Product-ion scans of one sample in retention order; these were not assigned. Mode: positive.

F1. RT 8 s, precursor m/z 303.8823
MZ = 121.062, h = 10
MZ = 128.871, h = 100
MZ = 172.859, h = 12
MZ = 287.068, h = 15

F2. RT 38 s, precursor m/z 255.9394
MZ = 108.961, h = 13
MZ = 124.039, h = 7
MZ = 124.918, h = 5
MZ = 126.065, h = 12
MZ = 140.917, h = 100

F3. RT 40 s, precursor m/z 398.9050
MZ = 104.106, h = 11
MZ = 150.940, h = 15
MZ = 164.917, h = 4
MZ = 194.929, h = 100
MZ = 210.923, h = 7
MZ = 222.942, h = 11
MZ = 224.942, h = 5
MZ = 238.920, h = 48

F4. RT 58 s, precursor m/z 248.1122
MZ = 100.074, h = 60
MZ = 104.073, h = 38
MZ = 104.104, h = 100
MZ = 105.109, h = 66
MZ = 112.075, h = 20
MZ = 118.084, h = 92
MZ = 123.978, h = 53
MZ = 124.073, h = 21
MZ = 128.068, h = 49
MZ = 143.072, h = 20

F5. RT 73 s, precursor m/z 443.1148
MZ = 124.991, h = 40
MZ = 130.063, h = 41
MZ = 149.018, h = 62
MZ = 202.996, h = 32
MZ = 216.976, h = 38
MZ = 224.035, h = 39
MZ = 224.998, h = 32
MZ = 237.032, h = 39
MZ = 317.082, h = 100
MZ = 443.114, h = 32

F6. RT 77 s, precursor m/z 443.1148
MZ = 109.016, h = 22
MZ = 114.028, h = 33
MZ = 129.001, h = 26
MZ = 140.070, h = 29
MZ = 140.963, h = 24
MZ = 149.022, h = 100
MZ = 162.092, h = 26
MZ = 165.090, h = 21
MZ = 173.041, h = 28
MZ = 255.031, h = 27

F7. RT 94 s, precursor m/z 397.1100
MZ = 105.068, h = 47
MZ = 107.051, h = 47
MZ = 119.048, h = 99
MZ = 143.031, h = 87
MZ = 147.044, h = 50
MZ = 175.038, h = 100
MZ = 181.012, h = 51
MZ = 225.060, h = 40
MZ = 229.071, h = 45
MZ = 320.064, h = 43

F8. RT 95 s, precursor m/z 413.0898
MZ = 112.082, h = 36
MZ = 119.046, h = 100
MZ = 140.963, h = 26
MZ = 145.014, h = 26
MZ = 172.989, h = 39
MZ = 184.062, h = 27
MZ = 189.011, h = 26
MZ = 203.036, h = 49
MZ = 205.043, h = 33
MZ = 251.111, h = 31

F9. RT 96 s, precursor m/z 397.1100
MZ = 104.051, h = 17
MZ = 119.047, h = 100
MZ = 131.046, h = 38
MZ = 147.045, h = 100
MZ = 148.040, h = 23
MZ = 148.077, h = 27
MZ = 171.030, h = 25
MZ = 175.039, h = 19
MZ = 177.053, h = 16
MZ = 186.968, h = 27

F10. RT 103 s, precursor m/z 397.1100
MZ = 114.948, h = 18
MZ = 119.049, h = 44
MZ = 121.084, h = 22
MZ = 125.023, h = 25
MZ = 125.072, h = 23
MZ = 147.043, h = 100
MZ = 173.039, h = 22
MZ = 175.039, h = 63
MZ = 183.106, h = 19
MZ = 279.138, h = 28

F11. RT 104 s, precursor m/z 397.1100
MZ = 118.061, h = 37
MZ = 119.049, h = 49
MZ = 123.044, h = 24
MZ = 129.032, h = 22
MZ = 147.041, h = 69
MZ = 175.039, h = 100
MZ = 181.018, h = 24
MZ = 215.040, h = 39
MZ = 222.968, h = 24
MZ = 234.112, h = 25

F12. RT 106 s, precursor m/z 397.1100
MZ = 111.078, h = 27
MZ = 119.049, h = 100
MZ = 124.047, h = 31
MZ = 147.044, h = 86
MZ = 152.960, h = 26
MZ = 159.043, h = 27
MZ = 175.038, h = 41
MZ = 205.065, h = 26
MZ = 213.123, h = 27
MZ = 316.116, h = 27

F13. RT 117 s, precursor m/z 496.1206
MZ = 102.062, h = 56
MZ = 115.037, h = 44
MZ = 120.078, h = 43
MZ = 124.111, h = 45
MZ = 137.025, h = 44
MZ = 147.044, h = 65
MZ = 167.070, h = 100
MZ = 171.065, h = 52
MZ = 221.044, h = 46
MZ = 315.109, h = 35

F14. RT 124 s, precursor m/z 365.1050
MZ = 111.042, h = 41
MZ = 143.058, h = 43
MZ = 147.042, h = 40
MZ = 150.103, h = 45
MZ = 168.071, h = 29
MZ = 170.119, h = 65
MZ = 178.085, h = 30
MZ = 195.076, h = 29
MZ = 203.051, h = 100
MZ = 203.119, h = 33

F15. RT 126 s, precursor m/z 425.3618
MZ = 109.065, h = 100
MZ = 120.079, h = 19
MZ = 124.051, h = 21
MZ = 127.076, h = 58
MZ = 136.050, h = 22
MZ = 150.061, h = 19
MZ = 151.075, h = 23
MZ = 155.070, h = 48
MZ = 189.055, h = 23
MZ = 334.143, h = 19

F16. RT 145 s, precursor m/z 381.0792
MZ = 103.052, h = 69
MZ = 104.048, h = 87
MZ = 117.070, h = 64
MZ = 161.072, h = 62
MZ = 165.090, h = 84
MZ = 202.085, h = 100
MZ = 217.104, h = 56
MZ = 218.080, h = 77
MZ = 229.108, h = 99
MZ = 235.139, h = 65

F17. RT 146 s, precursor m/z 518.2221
MZ = 104.106, h = 100
MZ = 127.035, h = 4
MZ = 132.101, h = 13
MZ = 147.043, h = 9
MZ = 175.039, h = 11
MZ = 191.069, h = 12
MZ = 356.169, h = 6
MZ = 518.221, h = 52

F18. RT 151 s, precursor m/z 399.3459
MZ = 101.059, h = 100
MZ = 111.042, h = 68
MZ = 114.948, h = 7
MZ = 139.073, h = 10
MZ = 143.019, h = 12
MZ = 143.064, h = 7
MZ = 146.057, h = 9
MZ = 147.044, h = 10
MZ = 189.053, h = 8
MZ = 191.031, h = 7

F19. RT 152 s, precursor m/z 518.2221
MZ = 104.106, h = 100
MZ = 115.037, h = 4
MZ = 132.102, h = 8
MZ = 163.075, h = 6
MZ = 175.038, h = 10
MZ = 191.069, h = 10
MZ = 518.222, h = 36

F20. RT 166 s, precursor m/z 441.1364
MZ = 100.037, h = 52
MZ = 112.072, h = 37
MZ = 121.984, h = 26
MZ = 133.999, h = 34
MZ = 163.040, h = 33
MZ = 203.051, h = 100
MZ = 205.047, h = 76
MZ = 232.167, h = 48
MZ = 235.072, h = 25
MZ = 280.116, h = 29

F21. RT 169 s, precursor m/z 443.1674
MZ = 119.048, h = 47
MZ = 130.064, h = 100
MZ = 131.047, h = 44
MZ = 140.963, h = 85
MZ = 150.090, h = 72
MZ = 152.080, h = 55
MZ = 156.017, h = 55
MZ = 190.086, h = 51
MZ = 237.105, h = 43
MZ = 257.028, h = 63

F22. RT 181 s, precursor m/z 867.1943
MZ = 130.065, h = 5
MZ = 143.118, h = 6
MZ = 147.045, h = 12
MZ = 177.054, h = 12
MZ = 291.026, h = 21
MZ = 348.074, h = 7
MZ = 453.078, h = 100
MZ = 615.128, h = 17
MZ = 838.143, h = 7
MZ = 867.190, h = 24

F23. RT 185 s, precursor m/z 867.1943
MZ = 207.064, h = 40
MZ = 233.058, h = 23
MZ = 249.056, h = 26
MZ = 291.026, h = 42
MZ = 393.055, h = 21
MZ = 453.078, h = 100
MZ = 453.132, h = 18
MZ = 469.039, h = 12
MZ = 615.128, h = 44
MZ = 867.185, h = 20

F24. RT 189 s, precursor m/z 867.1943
MZ = 175.037, h = 36
MZ = 207.065, h = 19
MZ = 235.059, h = 34
MZ = 264.053, h = 19
MZ = 273.016, h = 14
MZ = 291.023, h = 71
MZ = 453.080, h = 100
MZ = 615.130, h = 43
MZ = 734.349, h = 14
MZ = 867.185, h = 21

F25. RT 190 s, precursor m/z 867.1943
MZ = 147.044, h = 25
MZ = 175.039, h = 36
MZ = 181.087, h = 15
MZ = 213.123, h = 22
MZ = 261.022, h = 19
MZ = 291.024, h = 43
MZ = 306.987, h = 30
MZ = 453.080, h = 100
MZ = 506.099, h = 12
MZ = 615.129, h = 18

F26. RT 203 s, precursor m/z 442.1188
MZ = 128.067, h = 51
MZ = 145.028, h = 71
MZ = 149.055, h = 45
MZ = 155.018, h = 42
MZ = 160.051, h = 28
MZ = 171.024, h = 49
MZ = 175.994, h = 47
MZ = 177.054, h = 100
MZ = 203.987, h = 45
MZ = 218.972, h = 38

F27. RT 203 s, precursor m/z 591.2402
MZ = 136.060, h = 86
MZ = 147.044, h = 96
MZ = 175.039, h = 77
MZ = 185.129, h = 70
MZ = 203.050, h = 96
MZ = 215.000, h = 100
MZ = 358.182, h = 70
MZ = 459.262, h = 69
MZ = 529.219, h = 76
MZ = 561.256, h = 69

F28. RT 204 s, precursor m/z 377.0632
MZ = 118.065, h = 5
MZ = 136.061, h = 51
MZ = 137.065, h = 22
MZ = 145.076, h = 8
MZ = 159.090, h = 7
MZ = 172.087, h = 100
MZ = 197.094, h = 9
MZ = 198.065, h = 73
MZ = 200.084, h = 11
MZ = 243.087, h = 58

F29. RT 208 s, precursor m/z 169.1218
MZ = 102.046, h = 4
MZ = 115.053, h = 100
MZ = 116.048, h = 16
MZ = 141.058, h = 15

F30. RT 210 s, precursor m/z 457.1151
MZ = 109.029, h = 60
MZ = 119.048, h = 100
MZ = 121.100, h = 52
MZ = 127.038, h = 34
MZ = 129.001, h = 45
MZ = 143.019, h = 33
MZ = 147.045, h = 57
MZ = 161.081, h = 32
MZ = 175.038, h = 35
MZ = 255.014, h = 31

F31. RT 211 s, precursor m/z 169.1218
MZ = 115.053, h = 100
MZ = 116.048, h = 5
MZ = 140.049, h = 5
MZ = 141.057, h = 9
MZ = 142.064, h = 4

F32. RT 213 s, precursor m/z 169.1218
MZ = 114.046, h = 5
MZ = 115.053, h = 100
MZ = 116.048, h = 8
MZ = 141.057, h = 7
MZ = 142.066, h = 5

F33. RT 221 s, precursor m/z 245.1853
MZ = 108.042, h = 100
MZ = 114.038, h = 34
MZ = 128.060, h = 50
MZ = 135.066, h = 63
MZ = 137.009, h = 52
MZ = 142.032, h = 38
MZ = 142.077, h = 44
MZ = 150.023, h = 24
MZ = 159.092, h = 26
MZ = 199.119, h = 38

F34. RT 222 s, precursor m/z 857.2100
MZ = 131.048, h = 8
MZ = 145.052, h = 10
MZ = 176.042, h = 11
MZ = 306.104, h = 9
MZ = 373.175, h = 10
MZ = 395.175, h = 8
MZ = 629.130, h = 14
MZ = 695.137, h = 8
MZ = 725.208, h = 16
MZ = 857.209, h = 100

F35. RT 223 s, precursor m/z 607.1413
MZ = 145.027, h = 31
MZ = 147.042, h = 100
MZ = 175.034, h = 35
MZ = 187.076, h = 44
MZ = 227.031, h = 50
MZ = 233.129, h = 33
MZ = 260.107, h = 40
MZ = 281.099, h = 36
MZ = 351.106, h = 35
MZ = 375.161, h = 34

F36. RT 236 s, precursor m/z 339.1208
MZ = 105.069, h = 24
MZ = 106.074, h = 27
MZ = 119.048, h = 44
MZ = 145.026, h = 16
MZ = 147.044, h = 33
MZ = 147.116, h = 21
MZ = 178.099, h = 100
MZ = 179.101, h = 55
MZ = 218.125, h = 17
MZ = 237.051, h = 17

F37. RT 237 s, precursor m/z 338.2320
MZ = 105.069, h = 16
MZ = 119.085, h = 14
MZ = 125.059, h = 8
MZ = 134.107, h = 6
MZ = 152.054, h = 5
MZ = 177.090, h = 5
MZ = 178.098, h = 100
MZ = 179.107, h = 4
MZ = 203.105, h = 5
MZ = 261.147, h = 10

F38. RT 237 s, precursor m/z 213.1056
MZ = 115.053, h = 100
MZ = 119.058, h = 5
MZ = 140.049, h = 31
MZ = 142.065, h = 5
MZ = 167.060, h = 24
MZ = 167.072, h = 14
MZ = 168.080, h = 8
MZ = 169.076, h = 7
MZ = 193.075, h = 7
MZ = 195.091, h = 52

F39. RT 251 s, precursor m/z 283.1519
MZ = 105.069, h = 92
MZ = 107.049, h = 40
MZ = 109.065, h = 100
MZ = 121.027, h = 53
MZ = 131.086, h = 64
MZ = 142.073, h = 44
MZ = 143.048, h = 51
MZ = 147.078, h = 46
MZ = 165.068, h = 56
MZ = 203.945, h = 59

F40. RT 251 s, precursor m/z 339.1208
MZ = 109.065, h = 50
MZ = 117.037, h = 44
MZ = 126.056, h = 50
MZ = 126.983, h = 46
MZ = 135.062, h = 52
MZ = 144.083, h = 91
MZ = 145.027, h = 100
MZ = 147.044, h = 66
MZ = 149.060, h = 51
MZ = 167.055, h = 48

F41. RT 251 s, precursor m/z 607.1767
MZ = 121.086, h = 50
MZ = 161.096, h = 53
MZ = 167.014, h = 35
MZ = 175.040, h = 100
MZ = 223.115, h = 42
MZ = 277.075, h = 36
MZ = 280.104, h = 33
MZ = 319.076, h = 35
MZ = 354.124, h = 46
MZ = 539.159, h = 45

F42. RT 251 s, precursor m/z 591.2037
MZ = 115.053, h = 30
MZ = 133.064, h = 36
MZ = 161.059, h = 100
MZ = 184.048, h = 57
MZ = 185.054, h = 33
MZ = 215.068, h = 100
MZ = 216.076, h = 31
MZ = 272.105, h = 21
MZ = 394.121, h = 56
MZ = 591.204, h = 28

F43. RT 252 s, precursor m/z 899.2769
MZ = 175.039, h = 12
MZ = 197.021, h = 31
MZ = 257.043, h = 10
MZ = 329.250, h = 23
MZ = 334.117, h = 9
MZ = 441.167, h = 11
MZ = 485.162, h = 73
MZ = 581.084, h = 12
MZ = 719.210, h = 74
MZ = 899.274, h = 100

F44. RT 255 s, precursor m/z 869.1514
MZ = 125.058, h = 13
MZ = 145.048, h = 15
MZ = 156.075, h = 10
MZ = 301.152, h = 24
MZ = 310.148, h = 13
MZ = 383.105, h = 11
MZ = 425.214, h = 9
MZ = 483.141, h = 15
MZ = 700.636, h = 12
MZ = 869.152, h = 100

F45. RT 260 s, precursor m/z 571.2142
MZ = 175.039, h = 100
MZ = 177.050, h = 8
MZ = 186.123, h = 9
MZ = 201.051, h = 8
MZ = 203.050, h = 8
MZ = 246.117, h = 8
MZ = 247.056, h = 11
MZ = 319.081, h = 28
MZ = 374.124, h = 11
MZ = 571.213, h = 10

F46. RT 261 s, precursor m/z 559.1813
MZ = 141.016, h = 26
MZ = 144.079, h = 51
MZ = 155.045, h = 23
MZ = 161.059, h = 60
MZ = 167.068, h = 41
MZ = 175.039, h = 30
MZ = 185.058, h = 100
MZ = 186.061, h = 31
MZ = 291.169, h = 23
MZ = 364.112, h = 25

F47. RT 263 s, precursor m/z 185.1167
MZ = 105.069, h = 54
MZ = 107.035, h = 29
MZ = 109.066, h = 45
MZ = 110.976, h = 100
MZ = 115.052, h = 56
MZ = 119.047, h = 78
MZ = 141.070, h = 76
MZ = 152.102, h = 57

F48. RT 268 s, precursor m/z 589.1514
MZ = 113.021, h = 10
MZ = 147.045, h = 11
MZ = 175.039, h = 100
MZ = 176.045, h = 7
MZ = 177.126, h = 6
MZ = 203.052, h = 31
MZ = 207.065, h = 9
MZ = 215.031, h = 6
MZ = 229.049, h = 17
MZ = 233.077, h = 8

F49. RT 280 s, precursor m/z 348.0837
MZ = 105.072, h = 41
MZ = 107.085, h = 46
MZ = 115.052, h = 39
MZ = 122.060, h = 31
MZ = 125.096, h = 27
MZ = 136.062, h = 100
MZ = 160.074, h = 38
MZ = 176.106, h = 53
MZ = 204.086, h = 34
MZ = 225.154, h = 29

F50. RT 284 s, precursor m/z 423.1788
MZ = 135.065, h = 25
MZ = 137.095, h = 35
MZ = 162.027, h = 28
MZ = 163.075, h = 25
MZ = 173.128, h = 26
MZ = 189.087, h = 26
MZ = 190.026, h = 38
MZ = 205.048, h = 100
MZ = 251.126, h = 23
MZ = 387.177, h = 22

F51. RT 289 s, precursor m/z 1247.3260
MZ = 193.049, h = 13
MZ = 207.065, h = 60
MZ = 235.059, h = 24
MZ = 303.049, h = 100
MZ = 313.033, h = 11
MZ = 369.116, h = 19
MZ = 465.103, h = 7
MZ = 477.079, h = 10
MZ = 537.100, h = 69
MZ = 555.112, h = 9

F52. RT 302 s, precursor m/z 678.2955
MZ = 123.115, h = 93
MZ = 127.074, h = 48
MZ = 146.032, h = 30
MZ = 151.111, h = 100
MZ = 165.090, h = 35
MZ = 169.121, h = 92
MZ = 183.102, h = 39
MZ = 277.143, h = 26
MZ = 286.149, h = 26
MZ = 397.170, h = 27

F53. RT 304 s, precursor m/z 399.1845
MZ = 101.058, h = 9
MZ = 109.063, h = 8
MZ = 111.043, h = 15
MZ = 137.044, h = 38
MZ = 149.043, h = 9
MZ = 149.080, h = 15
MZ = 163.119, h = 7
MZ = 193.071, h = 100
MZ = 211.081, h = 17
MZ = 254.175, h = 7

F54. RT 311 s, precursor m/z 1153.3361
MZ = 203.052, h = 100
MZ = 229.046, h = 5
MZ = 409.108, h = 50
MZ = 573.156, h = 26
MZ = 603.167, h = 28

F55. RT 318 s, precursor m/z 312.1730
MZ = 107.085, h = 8
MZ = 132.089, h = 8
MZ = 144.136, h = 15
MZ = 153.009, h = 23
MZ = 155.024, h = 45
MZ = 160.088, h = 20
MZ = 168.030, h = 9
MZ = 171.080, h = 12
MZ = 222.068, h = 100
MZ = 237.092, h = 19

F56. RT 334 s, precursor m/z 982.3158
MZ = 147.043, h = 72
MZ = 165.054, h = 17
MZ = 175.038, h = 72
MZ = 189.054, h = 58
MZ = 193.048, h = 52
MZ = 207.064, h = 100
MZ = 225.073, h = 18
MZ = 235.060, h = 21
MZ = 319.080, h = 29
MZ = 337.091, h = 24

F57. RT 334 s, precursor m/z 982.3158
MZ = 147.044, h = 95
MZ = 165.055, h = 18
MZ = 175.039, h = 45
MZ = 189.054, h = 65
MZ = 193.048, h = 98
MZ = 207.066, h = 100
MZ = 235.060, h = 45
MZ = 319.081, h = 40
MZ = 337.089, h = 30
MZ = 543.146, h = 24

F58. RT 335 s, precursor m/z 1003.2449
MZ = 189.054, h = 30
MZ = 327.196, h = 6
MZ = 369.139, h = 9
MZ = 407.071, h = 7
MZ = 552.292, h = 7
MZ = 633.138, h = 100
MZ = 659.138, h = 8
MZ = 811.200, h = 7
MZ = 839.194, h = 20
MZ = 1003.243, h = 44

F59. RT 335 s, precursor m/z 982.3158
MZ = 147.044, h = 63
MZ = 175.039, h = 42
MZ = 189.054, h = 36
MZ = 193.048, h = 30
MZ = 207.065, h = 100
MZ = 309.093, h = 11
MZ = 319.082, h = 14
MZ = 337.090, h = 18
MZ = 379.102, h = 11
MZ = 543.150, h = 14

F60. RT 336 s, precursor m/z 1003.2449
MZ = 165.054, h = 22
MZ = 189.056, h = 42
MZ = 393.133, h = 24
MZ = 471.090, h = 60
MZ = 615.120, h = 18
MZ = 633.137, h = 100
MZ = 659.129, h = 17
MZ = 715.215, h = 29
MZ = 839.201, h = 55
MZ = 1003.241, h = 52

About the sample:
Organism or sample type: Oldenlandia diffusa
Mass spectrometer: 6545 Q-TOF LC/MS
Preparation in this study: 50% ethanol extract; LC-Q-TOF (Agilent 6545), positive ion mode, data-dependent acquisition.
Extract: 50% ethanol
Material: herbal medicine (traditional Chinese medicine) extract
Dataset: TCM BHSSC 50% EtOH extract Positive ion data
Accession: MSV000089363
